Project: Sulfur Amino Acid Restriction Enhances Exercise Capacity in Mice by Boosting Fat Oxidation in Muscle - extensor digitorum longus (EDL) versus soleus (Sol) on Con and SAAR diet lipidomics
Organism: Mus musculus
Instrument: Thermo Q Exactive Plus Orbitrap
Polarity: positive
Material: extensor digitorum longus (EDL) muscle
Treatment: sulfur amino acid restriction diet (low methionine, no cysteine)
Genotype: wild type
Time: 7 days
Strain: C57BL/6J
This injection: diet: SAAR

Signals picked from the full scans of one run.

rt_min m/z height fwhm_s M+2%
5.98 492.317 5.6e5 53 -
6.01 436.255 4.2e5 29 -
6.06 394.223 1.3e6 44 2
6.16 582.349 1.0e6 23 5
6.21 434.275 1.1e6 15 -
6.21 378.212 7.7e5 16 -
6.21 674.360 5.7e5 17 5
6.21 605.279 4.2e5 17 -
6.21 656.386 3.4e5 18 -
6.24 600.323 1.1e6 18 6
6.24 682.401 3.3e5 18 -
6.29 608.365 8.3e5 21 -
6.31 526.287 1.9e6 19 4
6.31 531.242 5.3e5 21 -
6.31 313.180 3.8e5 10 -
6.31 554.318 3.5e5 21 -
6.36 418.280 7.7e5 33 -
6.36 362.217 5.8e5 32 -
6.39 508.312 2.1e6 21 4
6.39 566.354 4.4e5 18 -
6.41 452.249 3.2e6 15 3
6.41 534.328 1.5e6 15 5
6.41 480.281 8.0e5 14 -
6.41 457.205 5.3e5 12 -
6.41 522.328 4.3e5 26 -
6.54 376.212 2.3e6 38 -
6.54 824.392 4.0e5 20 11
6.56 381.167 4.1e5 29 -
6.66 378.212 3.3e6 16 -
6.66 460.291 1.2e6 15 -
6.66 406.244 8.3e5 9 -
6.66 383.167 4.8e5 9 -
6.76 436.270 3.2e6 25 3
6.76 441.225 1.0e6 25 -
6.79 288.290 8.0e6 24 1
6.79 419.243 6.9e5 25 -
6.79 418.223 5.5e5 27 -
6.79 792.365 3.7e5 16 -
6.81 434.275 1.4e6 18 -
6.81 448.291 4.9e5 10 -
